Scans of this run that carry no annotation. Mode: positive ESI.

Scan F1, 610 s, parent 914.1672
(133.0862 134); (177.1136 65); (245.2259 57); (263.2369 176); (307.2628 770); (308.2646 228); (583.4698 85); (657.3669 146); (701.3990 114); (914.1679 1000)

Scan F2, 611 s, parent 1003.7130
(89.0626 53); (133.0865 123); (177.1131 71); (195.1233 71); (239.1493 70); (245.2241 76); (263.2373 116); (283.1759 50); (307.2631 1000); (308.2687 158)

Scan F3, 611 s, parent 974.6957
(133.0879 106); (177.1138 80); (245.2252 74); (263.2377 157); (306.2815 81); (307.2633 1000); (308.2683 186); (309.2764 66); (971.1971 112); (971.7017 96)

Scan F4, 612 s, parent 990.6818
(133.0860 164); (177.1138 67); (239.1501 42); (245.2259 106); (263.2361 174); (283.1727 55); (307.2630 1000); (308.2669 210); (309.2744 39); (990.6861 220)

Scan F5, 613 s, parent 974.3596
(133.0865 103); (177.1116 71); (245.2278 100); (263.2374 146); (306.2793 98); (307.2636 1000); (308.2677 209); (309.2746 65); (970.6901 79); (971.1987 123)

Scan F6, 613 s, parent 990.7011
(133.0864 123); (177.1126 55); (195.1232 54); (239.1492 47); (245.2265 67); (263.2369 126); (307.2637 1000); (308.2673 179); (309.2759 49); (990.6871 198)

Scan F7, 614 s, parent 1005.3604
(133.0868 154); (245.2263 86); (263.2375 141); (307.2623 1000); (308.2666 242); (309.2732 83); (1002.7171 79); (1003.2281 81); (1003.7303 92); (1005.3618 291)

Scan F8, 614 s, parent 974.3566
(133.0878 118); (177.1122 85); (245.2279 131); (263.2368 160); (306.2792 125); (307.2638 1000); (308.2681 251); (970.7001 84); (971.1962 121); (971.7098 64)

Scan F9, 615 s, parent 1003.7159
(89.0612 65); (133.0861 136); (177.1130 87); (239.1483 88); (245.2272 93); (263.2374 195); (283.1750 53); (307.2636 1000); (308.2674 201); (1000.3602 52)

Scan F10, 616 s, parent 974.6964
(133.0869 110); (177.1133 90); (245.2278 82); (263.2372 143); (306.2797 106); (307.2631 1000); (308.2674 271); (970.6938 92); (971.2021 151); (971.7026 107)

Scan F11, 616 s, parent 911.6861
(133.0853 125); (245.2265 96); (263.2396 193); (283.0194 99); (307.2632 1000); (308.2673 208); (657.3691 206); (701.3932 150); (773.5447 81); (909.6604 147)

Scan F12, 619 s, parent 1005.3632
(133.0863 138); (177.1125 97); (245.2267 126); (263.2386 178); (307.2636 1000); (308.2668 273); (1002.7215 105); (1003.2286 85); (1003.7313 106); (1005.3574 309)

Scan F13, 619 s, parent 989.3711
(89.0610 51); (133.0857 143); (177.1131 57); (195.1234 55); (239.1485 55); (245.2266 83); (263.2352 112); (307.2632 1000); (308.2672 225); (309.2763 69)

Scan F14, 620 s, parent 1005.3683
(133.0864 167); (245.2269 75); (263.2355 150); (283.1762 65); (307.2632 1000); (308.2674 207); (1002.7206 106); (1003.2293 133); (1003.7292 106); (1005.3638 278)

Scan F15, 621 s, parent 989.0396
(89.0607 55); (133.0869 161); (177.1114 90); (195.1239 59); (239.1485 46); (245.2268 85); (263.2383 236); (307.2632 1000); (308.2666 235); (309.2769 61)

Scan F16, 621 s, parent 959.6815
(133.0868 136); (177.1118 81); (179.1066 144); (263.2375 115); (307.2632 1000); (308.2670 265); (443.3894 271); (444.3898 94); (516.4420 520); (517.4455 192)

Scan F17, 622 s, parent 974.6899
(133.0868 145); (177.1135 85); (245.2255 108); (263.2357 161); (307.2636 1000); (308.2666 226); (860.5201 58); (970.6989 65); (971.2056 125); (971.7001 101)

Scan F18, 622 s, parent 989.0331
(133.0856 157); (177.1114 72); (195.1219 76); (239.1486 77); (245.2256 113); (263.2365 172); (307.2638 1000); (308.2659 253); (309.2770 55); (985.3468 62)

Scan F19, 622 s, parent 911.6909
(133.0863 163); (245.2246 123); (263.2385 153); (283.0172 100); (307.2622 1000); (308.2674 206); (583.4706 88); (657.3672 253); (701.3983 136); (774.0525 102)

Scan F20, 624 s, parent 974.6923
(133.0866 114); (245.2270 103); (263.2373 144); (306.2795 67); (307.2639 1000); (308.2673 183); (860.5213 57); (970.7007 71); (971.1969 90); (971.7036 89)

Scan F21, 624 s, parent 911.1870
(245.2276 106); (263.2383 216); (307.2626 1000); (308.2675 176); (657.3678 224); (658.3697 76); (701.3860 92); (907.3028 119); (907.6390 143); (907.9733 87)

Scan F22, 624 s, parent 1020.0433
(133.0867 129); (177.1113 66); (195.1251 43); (239.1477 74); (245.2259 77); (263.2374 168); (307.2635 1000); (308.2683 212); (309.2729 68); (1020.0351 185)

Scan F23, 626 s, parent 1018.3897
(133.0856 177); (177.1123 71); (195.1225 76); (239.1494 90); (245.2271 80); (263.2377 157); (283.1766 67); (307.2630 1000); (308.2676 218); (1014.7050 62)

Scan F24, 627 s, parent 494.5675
(165.0914 27); (187.0368 1000); (188.0403 127); (205.0498 100); (206.0516 24); (426.8021 24); (453.3354 452); (454.3388 154); (455.3411 24); (494.5660 685)

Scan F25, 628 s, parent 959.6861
(133.0857 137); (179.1083 130); (263.2373 174); (307.2628 1000); (308.2654 256); (309.2777 79); (443.3890 220); (516.4429 449); (517.4432 141); (957.6904 88)

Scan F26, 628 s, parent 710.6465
(268.3010 91); (307.2698 143); (427.3441 155); (454.3682 385); (455.3745 121); (693.6423 365); (694.6440 213); (708.5367 161); (709.0430 99); (710.6445 1000)

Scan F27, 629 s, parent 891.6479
(133.0869 183); (165.0914 210); (263.2345 158); (307.2643 1000); (308.2671 274); (309.2690 89); (429.3732 221); (430.3810 121); (888.2947 83); (891.6567 277)

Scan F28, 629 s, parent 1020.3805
(133.0861 147); (195.1229 60); (239.1483 59); (245.2278 78); (263.2356 141); (283.1748 55); (307.2635 1000); (308.2668 223); (309.2727 56); (1020.3723 107)

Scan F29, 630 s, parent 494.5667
(167.0681 31); (187.0369 1000); (188.0412 135); (205.0464 106); (336.8072 23); (431.3521 19); (453.3323 366); (454.3338 147); (494.5670 510)

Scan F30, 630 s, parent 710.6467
(184.0710 89); (307.2641 191); (427.3444 121); (454.3634 325); (455.3669 97); (693.6419 355); (694.6424 213); (708.5417 185); (709.0354 92); (710.6453 1000)

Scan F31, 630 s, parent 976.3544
(133.0856 134); (177.1136 73); (195.1241 61); (239.1471 55); (245.2253 61); (263.2369 173); (307.2633 1000); (308.2668 208); (861.0256 61); (976.3445 181)

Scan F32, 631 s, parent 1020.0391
(133.0864 149); (177.1129 61); (195.1234 53); (239.1497 71); (245.2281 76); (263.2385 137); (307.2630 1000); (308.2671 211); (309.2732 38); (1020.0342 177)

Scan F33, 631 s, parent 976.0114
(89.0611 51); (133.0859 135); (177.1127 61); (245.2252 73); (263.2371 162); (307.2633 1000); (308.2670 189); (309.2749 50); (860.5204 64); (976.0113 198)

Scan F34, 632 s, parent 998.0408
(89.0609 60); (133.0858 189); (177.1117 94); (239.1482 70); (245.2269 64); (263.2376 177); (283.1742 77); (307.2633 1000); (308.2664 220); (994.7221 65)

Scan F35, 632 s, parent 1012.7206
(133.0864 137); (177.1129 80); (195.1241 81); (239.1503 53); (245.2280 99); (263.2366 134); (283.1764 44); (307.2631 1000); (308.2671 206); (309.2748 64)

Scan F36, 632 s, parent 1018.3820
(89.0610 62); (133.0864 167); (177.1125 60); (239.1486 61); (245.2248 57); (263.2371 118); (307.2633 1000); (308.2665 202); (309.2762 85); (1014.7025 65)

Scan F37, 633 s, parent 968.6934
(133.0871 125); (177.1122 55); (195.1209 55); (239.1520 51); (245.2260 86); (263.2358 134); (307.2632 1000); (308.2662 254); (309.2765 53); (966.3409 54)

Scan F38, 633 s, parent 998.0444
(133.0863 135); (177.1135 69); (195.1230 61); (239.1507 50); (245.2259 94); (263.2386 132); (283.1766 49); (307.2637 1000); (308.2678 212); (309.2752 63)

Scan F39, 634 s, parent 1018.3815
(89.0607 61); (133.0861 158); (177.1120 114); (195.1219 63); (245.2265 86); (263.2380 158); (307.2631 1000); (308.2667 256); (309.2715 61); (1014.7040 80)

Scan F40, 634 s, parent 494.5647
(167.0688 33); (187.0015 33); (187.0367 1000); (188.0403 139); (205.0491 76); (453.3362 355); (454.3357 129); (494.5680 708)

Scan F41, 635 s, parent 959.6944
(133.0864 151); (177.1118 74); (179.1071 88); (263.2372 112); (307.2635 1000); (308.2664 232); (443.3891 214); (516.4420 393); (517.4445 130); (957.6921 87)

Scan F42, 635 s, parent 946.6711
(133.0864 122); (165.0920 225); (245.2265 79); (263.2373 105); (307.2636 1000); (308.2665 206); (516.4418 393); (517.4434 130); (944.8036 108); (946.6594 185)

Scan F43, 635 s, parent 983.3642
(89.0607 63); (133.0856 137); (177.1128 89); (239.1483 72); (245.2267 76); (263.2380 122); (307.2636 1000); (308.2668 209); (980.7121 68); (981.7166 101)

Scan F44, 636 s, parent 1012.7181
(133.0865 130); (177.1127 74); (195.1240 52); (239.1512 71); (245.2244 86); (263.2368 164); (283.1731 65); (307.2635 1000); (308.2679 239); (309.2772 58)

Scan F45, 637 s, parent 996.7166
(133.0856 177); (177.1122 68); (245.2265 90); (263.2373 106); (307.2634 1000); (308.2651 184); (309.2743 67); (993.2162 121); (993.7209 131); (994.2143 71)

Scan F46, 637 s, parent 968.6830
(89.0595 49); (133.0863 146); (177.1119 66); (195.1224 55); (245.2267 74); (263.2371 153); (307.2629 1000); (308.2664 199); (309.2737 61); (966.6701 42)

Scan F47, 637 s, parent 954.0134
(133.0860 123); (177.1135 79); (195.1234 91); (245.2263 80); (263.2373 155); (307.2633 1000); (308.2669 218); (443.3881 95); (516.4406 167); (951.3300 66)

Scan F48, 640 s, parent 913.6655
(133.0869 179); (245.2277 132); (263.2372 200); (307.2636 1000); (308.2664 224); (309.2750 81); (657.3668 205); (701.3964 122); (773.5527 73); (913.6658 695)

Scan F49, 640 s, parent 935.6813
(133.0869 172); (245.2254 78); (263.2379 137); (307.2636 1000); (308.2672 223); (309.2737 68); (701.3918 93); (931.9858 85); (932.3174 91); (935.6777 293)

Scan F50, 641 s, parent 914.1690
(89.0611 68); (133.0863 94); (177.1124 80); (245.2247 99); (263.2381 147); (307.2634 1000); (308.2663 175); (657.3684 119); (701.3884 141); (914.1683 832)

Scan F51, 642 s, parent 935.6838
(133.0866 132); (245.2267 71); (263.2374 132); (307.2631 1000); (308.2671 191); (701.3923 81); (931.9849 117); (932.3244 103); (932.6558 82); (935.6784 288)

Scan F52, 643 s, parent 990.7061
(89.0611 68); (133.0863 138); (177.1122 54); (195.1228 60); (239.1479 61); (245.2265 78); (263.2361 146); (307.2634 1000); (308.2674 192); (309.2734 57)

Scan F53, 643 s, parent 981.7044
(133.0861 142); (177.1132 53); (245.2274 87); (263.2371 127); (283.1749 53); (307.2631 1000); (308.2667 239); (309.2747 70); (979.6962 59); (981.7166 101)

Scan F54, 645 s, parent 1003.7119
(133.0860 168); (177.1112 66); (195.1233 76); (239.1499 78); (245.2257 82); (263.2377 139); (307.2633 1000); (308.2664 201); (309.2736 57); (1000.0308 55)

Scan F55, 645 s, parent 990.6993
(89.0601 47); (133.0869 140); (177.1133 57); (239.1501 64); (245.2269 90); (263.2377 122); (307.2634 1000); (308.2679 190); (309.2734 54); (990.6885 232)

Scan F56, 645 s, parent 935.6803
(133.0861 128); (195.1230 86); (245.2253 90); (263.2381 121); (307.2632 1000); (308.2669 228); (701.3942 77); (932.3155 94); (932.6575 77); (935.6790 267)

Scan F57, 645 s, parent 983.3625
(133.0867 123); (177.1129 76); (245.2262 52); (263.2366 122); (307.2631 1000); (308.2666 181); (309.2721 54); (980.7006 75); (981.2097 65); (981.7179 91)

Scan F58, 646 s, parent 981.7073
(133.0857 132); (177.1119 72); (195.1237 50); (239.1489 90); (245.2261 89); (263.2378 158); (307.2634 1000); (308.2674 236); (309.2747 59); (979.7050 62)

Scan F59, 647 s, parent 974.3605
(133.0867 135); (177.1115 74); (245.2259 102); (263.2391 119); (283.1742 56); (307.2634 1000); (308.2666 232); (970.6996 116); (971.2003 144); (971.6988 109)

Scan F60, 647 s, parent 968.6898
(133.0860 152); (177.1121 77); (195.1222 66); (245.2265 78); (263.2364 141); (307.2635 1000); (308.2668 221); (309.2784 49); (860.5192 45); (966.3369 46)

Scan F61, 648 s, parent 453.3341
(186.9989 43); (187.0371 1000); (187.0755 111); (188.0411 157); (205.0488 74); (453.3340 280)

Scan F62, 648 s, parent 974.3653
(133.0871 125); (177.1127 73); (245.2263 105); (263.2389 125); (307.2632 1000); (308.2669 239); (309.2735 67); (970.6947 83); (971.1996 120); (971.7010 130)

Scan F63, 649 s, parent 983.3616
(133.0853 153); (177.1114 64); (245.2264 72); (263.2372 137); (307.2633 1000); (308.2670 247); (309.2746 60); (980.6927 90); (981.2164 60); (981.7104 125)

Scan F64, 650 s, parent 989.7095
(89.0611 43); (133.0862 123); (177.1129 67); (195.1228 58); (245.2271 87); (263.2374 137); (283.1750 50); (307.2635 1000); (308.2671 220); (309.2740 66)

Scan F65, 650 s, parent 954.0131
(133.0866 150); (195.1226 96); (245.2285 74); (263.2367 119); (307.2637 1000); (308.2672 241); (443.3886 85); (516.4429 170); (951.3223 86); (951.6646 76)

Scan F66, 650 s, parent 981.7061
(133.0862 138); (177.1115 71); (195.1233 52); (239.1502 52); (245.2265 92); (263.2382 135); (307.2636 1000); (308.2673 241); (979.6938 50); (981.7161 62)

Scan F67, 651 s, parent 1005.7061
(133.0862 168); (239.1493 94); (245.2265 114); (263.2375 166); (307.2631 1000); (308.2668 231); (1002.7278 99); (1003.2241 94); (1003.7300 99); (1005.6979 230)

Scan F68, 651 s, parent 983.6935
(133.0865 161); (195.1234 60); (245.2251 75); (263.2382 145); (283.1761 53); (307.2632 1000); (308.2671 226); (309.2760 57); (980.6987 82); (981.7167 104)

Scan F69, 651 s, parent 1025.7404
(133.0865 130); (177.1142 48); (195.1224 49); (239.1500 57); (245.2260 59); (263.2370 109); (307.2637 1000); (308.2683 229); (309.2752 73); (1025.7456 97)

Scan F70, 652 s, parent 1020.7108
(133.0865 129); (177.1130 65); (195.1245 53); (239.1508 53); (245.2259 65); (263.2368 158); (283.1751 54); (307.2634 1000); (308.2661 243); (1020.7053 103)

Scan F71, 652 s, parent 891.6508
(133.0872 118); (165.0911 89); (263.2373 144); (307.2639 1000); (308.2670 183); (309.2713 69); (429.3730 164); (430.3770 80); (657.3724 78); (891.6546 328)

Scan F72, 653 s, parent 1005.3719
(133.0861 141); (239.1502 87); (245.2267 82); (263.2362 150); (307.2634 1000); (308.2668 222); (1002.7310 81); (1003.2313 84); (1003.7283 116); (1005.3611 188)

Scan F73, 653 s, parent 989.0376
(133.0874 115); (177.1124 55); (195.1226 58); (239.1509 59); (245.2275 89); (263.2372 130); (283.1763 56); (307.2634 1000); (308.2672 232); (309.2781 71)

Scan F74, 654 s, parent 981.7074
(133.0862 133); (177.1107 51); (239.1480 79); (245.2260 69); (263.2377 106); (283.1762 68); (307.2633 1000); (308.2677 234); (309.2776 87); (981.7136 96)

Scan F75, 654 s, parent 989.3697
(133.0867 141); (177.1128 61); (195.1227 62); (239.1486 56); (245.2280 93); (263.2366 147); (283.1744 47); (307.2634 1000); (308.2663 238); (309.2767 62)

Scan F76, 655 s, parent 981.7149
(133.0855 106); (177.1126 57); (245.2258 64); (263.2361 101); (307.2630 1000); (308.2667 214); (309.2780 48); (979.7021 63); (980.2120 66); (981.7166 99)

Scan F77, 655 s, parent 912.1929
(133.0862 159); (195.1227 61); (245.2264 90); (263.2364 199); (307.2628 1000); (308.2664 267); (657.3663 173); (658.3770 70); (701.3896 121); (774.0473 59)

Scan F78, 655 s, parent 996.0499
(133.0855 119); (177.1137 74); (245.2260 104); (263.2370 140); (307.2626 1000); (308.2671 190); (992.7108 197); (993.2128 215); (993.7145 152); (994.2194 88)

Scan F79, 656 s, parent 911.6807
(133.0864 174); (245.2256 138); (263.2366 188); (307.2635 1000); (308.2668 257); (657.3692 162); (658.3748 75); (701.3934 140); (773.5486 76); (907.9773 78)

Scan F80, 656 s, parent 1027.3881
(133.0856 122); (177.1112 78); (245.2260 63); (263.2370 156); (307.2632 1000); (308.2654 210); (309.2742 64); (1024.7321 132); (1025.2400 157); (1025.7417 166)

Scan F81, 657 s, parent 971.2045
(89.0607 47); (133.0858 141); (177.1114 56); (195.1225 60); (245.2254 91); (263.2375 144); (307.2632 1000); (308.2672 252); (309.2731 53); (971.2039 146)

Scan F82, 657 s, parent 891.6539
(133.0874 109); (165.0886 62); (245.2264 87); (263.2372 123); (307.2632 1000); (308.2675 261); (429.3765 147); (657.3624 79); (888.6282 67); (891.6516 363)

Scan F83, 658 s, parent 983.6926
(133.0851 113); (177.1131 72); (239.1491 72); (245.2277 69); (263.2377 156); (307.2634 1000); (308.2663 200); (309.2754 75); (980.7017 108); (981.7125 116)

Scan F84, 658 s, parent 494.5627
(187.0343 137); (453.3286 51); (494.5682 1000)

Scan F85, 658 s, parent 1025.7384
(133.0870 115); (177.1115 43); (195.1227 43); (239.1500 44); (245.2275 68); (263.2372 126); (307.2632 1000); (308.2671 222); (309.2722 51); (1025.7355 113)

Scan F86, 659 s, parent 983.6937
(133.0867 113); (239.1488 75); (245.2277 82); (263.2379 153); (307.2630 1000); (308.2661 213); (980.6868 103); (981.0214 64); (981.2129 76); (981.7115 114)

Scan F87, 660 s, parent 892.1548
(133.0855 111); (165.0898 88); (245.2273 97); (263.2399 165); (307.2631 1000); (308.2657 187); (429.3752 66); (613.3456 77); (657.3714 68); (892.1535 513)

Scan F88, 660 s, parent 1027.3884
(133.0854 116); (177.1123 81); (239.1482 65); (263.2398 125); (307.2635 1000); (308.2665 233); (309.2755 68); (1024.7360 159); (1025.2388 141); (1025.7432 162)

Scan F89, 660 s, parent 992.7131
(133.0858 124); (195.1235 66); (245.2268 87); (263.2369 125); (307.2632 1000); (308.2669 220); (990.3494 170); (990.6863 304); (991.0208 238); (992.7140 140)

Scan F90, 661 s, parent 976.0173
(133.0863 136); (177.1128 52); (195.1229 51); (245.2261 77); (263.2369 150); (307.2635 1000); (308.2659 200); (309.2747 55); (972.7131 54); (976.0106 210)

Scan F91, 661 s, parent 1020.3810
(133.0862 119); (177.1110 71); (195.1222 47); (245.2250 69); (263.2377 137); (283.1749 55); (307.2632 1000); (308.2670 195); (309.2753 59); (1020.3718 163)

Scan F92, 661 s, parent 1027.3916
(133.0861 172); (177.1116 73); (245.2277 72); (263.2384 127); (307.2637 1000); (308.2664 207); (309.2752 64); (1024.7380 146); (1025.2395 166); (1025.7439 217)

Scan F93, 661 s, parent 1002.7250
(133.0863 132); (245.2264 86); (263.2374 169); (307.2638 1000); (308.2672 235); (309.2746 82); (999.3610 79); (999.6906 93); (1000.0245 81); (1002.7252 126)

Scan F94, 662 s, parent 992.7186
(133.0864 118); (177.1130 85); (263.2374 141); (307.2635 1000); (308.2666 248); (309.2770 83); (990.3519 201); (990.6879 335); (991.0208 323); (992.7147 132)

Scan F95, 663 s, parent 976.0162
(133.0873 159); (239.1490 51); (245.2265 84); (263.2366 137); (307.2635 1000); (308.2658 237); (309.2751 48); (972.7126 88); (973.2167 54); (976.0118 245)

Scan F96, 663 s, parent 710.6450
(307.2644 137); (427.3496 108); (444.3662 85); (454.3687 334); (455.3737 132); (693.6414 429); (694.6447 200); (708.5400 143); (709.0428 107); (710.6467 1000)

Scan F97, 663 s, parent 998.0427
(133.0868 167); (177.1126 102); (195.1229 78); (239.1485 94); (245.2253 91); (263.2384 149); (307.2631 1000); (308.2661 220); (309.2732 58); (994.2200 54)

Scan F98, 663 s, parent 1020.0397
(89.0613 58); (133.0869 148); (177.1107 56); (245.2274 99); (263.2371 160); (307.2631 1000); (308.2672 249); (309.2764 69); (1017.2411 57); (1020.0316 179)

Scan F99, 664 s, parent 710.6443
(201.0921 93); (307.2619 89); (427.3467 114); (454.3692 512); (455.3688 174); (693.6399 422); (694.6400 285); (708.5480 100); (709.0353 168); (710.6429 1000)

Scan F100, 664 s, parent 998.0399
(89.0611 55); (133.0869 124); (195.1231 52); (239.1503 63); (245.2267 75); (263.2364 138); (307.2635 1000); (308.2665 212); (309.2777 56); (994.2197 48)

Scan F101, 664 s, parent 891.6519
(133.0863 136); (177.1130 73); (195.1228 74); (245.2255 73); (263.2357 102); (307.2642 1000); (308.2667 250); (429.3738 75); (657.3676 128); (891.6523 600)

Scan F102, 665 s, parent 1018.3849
(133.0869 165); (239.1494 67); (245.2268 82); (263.2358 117); (307.2640 1000); (308.2678 190); (1014.3707 92); (1014.7024 109); (1015.0370 65); (1015.3631 58)

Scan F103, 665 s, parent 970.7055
(133.0868 165); (177.1124 54); (195.1252 53); (239.1483 44); (245.2252 74); (263.2375 172); (307.2631 1000); (308.2686 212); (309.2731 62); (970.6931 193)

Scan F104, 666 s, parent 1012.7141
(89.0612 63); (133.0863 172); (177.1109 67); (195.1198 63); (239.1487 86); (245.2278 90); (263.2372 141); (307.2628 1000); (308.2675 219); (309.2757 75)

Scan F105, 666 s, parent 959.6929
(133.0872 126); (245.2243 88); (263.2378 112); (307.2629 1000); (308.2664 258); (443.3899 122); (516.4420 260); (517.4466 94); (957.6862 105); (959.7040 132)

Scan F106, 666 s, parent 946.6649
(133.0860 128); (165.0925 182); (195.1244 68); (263.2365 108); (307.2629 1000); (308.2650 217); (516.4412 286); (517.4469 122); (944.8071 92); (946.6602 262)

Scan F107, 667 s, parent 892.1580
(89.0621 64); (133.0864 118); (245.2260 105); (263.2357 178); (307.2641 1000); (308.2679 213); (309.2776 80); (429.3765 76); (657.3684 83); (892.1545 614)

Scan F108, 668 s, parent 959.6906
(133.0863 102); (263.2402 115); (307.2630 1000); (308.2674 204); (443.3893 127); (516.4417 229); (517.4424 94); (957.6965 81); (958.1872 112); (959.7034 175)

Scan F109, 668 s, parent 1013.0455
(89.0612 54); (133.0865 131); (177.1124 66); (239.1483 48); (245.2260 71); (263.2365 124); (307.2631 1000); (308.2675 174); (309.2726 60); (1010.6968 54)

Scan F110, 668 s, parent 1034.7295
(133.0866 150); (177.1112 51); (195.1252 53); (239.1504 76); (245.2264 94); (263.2370 143); (307.2634 1000); (308.2680 188); (309.2754 70); (1034.7151 165)

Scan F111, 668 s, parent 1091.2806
(133.0868 110); (245.2272 79); (263.2360 123); (307.2639 1000); (308.2682 234); (309.2793 134); (1087.4089 70); (1087.7415 95); (1088.0825 68); (1091.2820 301)

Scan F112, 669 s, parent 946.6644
(133.0862 122); (165.0912 184); (195.1231 72); (263.2362 117); (307.2636 1000); (308.2680 222); (309.2735 73); (516.4406 264); (517.4437 104); (946.6604 329)

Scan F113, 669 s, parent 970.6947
(89.0612 60); (133.0868 136); (177.1117 60); (195.1220 40); (245.2266 112); (263.2369 107); (307.2632 1000); (308.2667 209); (309.2743 67); (970.6970 249)

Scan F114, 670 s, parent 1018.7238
(133.0860 119); (239.1506 71); (245.2271 86); (263.2380 142); (307.2625 1000); (308.2655 211); (309.2767 80); (1014.6979 101); (1015.0385 69); (1016.7473 72)

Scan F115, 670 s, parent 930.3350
(133.0852 191); (195.1231 65); (239.1480 52); (245.2274 77); (263.2372 159); (307.2626 1000); (308.2670 204); (577.5179 70); (701.3889 58); (821.6133 56)

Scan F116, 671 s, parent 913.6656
(133.0859 136); (245.2262 118); (263.2360 128); (307.2628 976); (308.2668 214); (583.4689 53); (657.3680 148); (658.3693 58); (701.3856 123); (913.6667 1000)

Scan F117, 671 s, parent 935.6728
(133.0858 134); (245.2233 76); (263.2371 128); (307.2631 1000); (308.2672 254); (931.6407 99); (931.9866 212); (932.3190 213); (932.6511 159); (935.6770 279)

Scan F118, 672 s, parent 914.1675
(133.0855 109); (245.2287 92); (263.2370 144); (307.2634 938); (308.2664 194); (309.2737 66); (583.4680 66); (657.3664 180); (701.3931 91); (914.1685 1000)

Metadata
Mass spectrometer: maXis
Study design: Untargeted LC-MS/MS metabolomics of non-fermented liquid foods and beverages such as sauces, juices, milks and sodas, from the Global FoodOmics project. Samples are ethanol extracts of diverse food items, with blanks and a standard mix as controls.
Run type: blank
Method: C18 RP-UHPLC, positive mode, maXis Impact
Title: GFOP - Food - Plate8 normalLQ
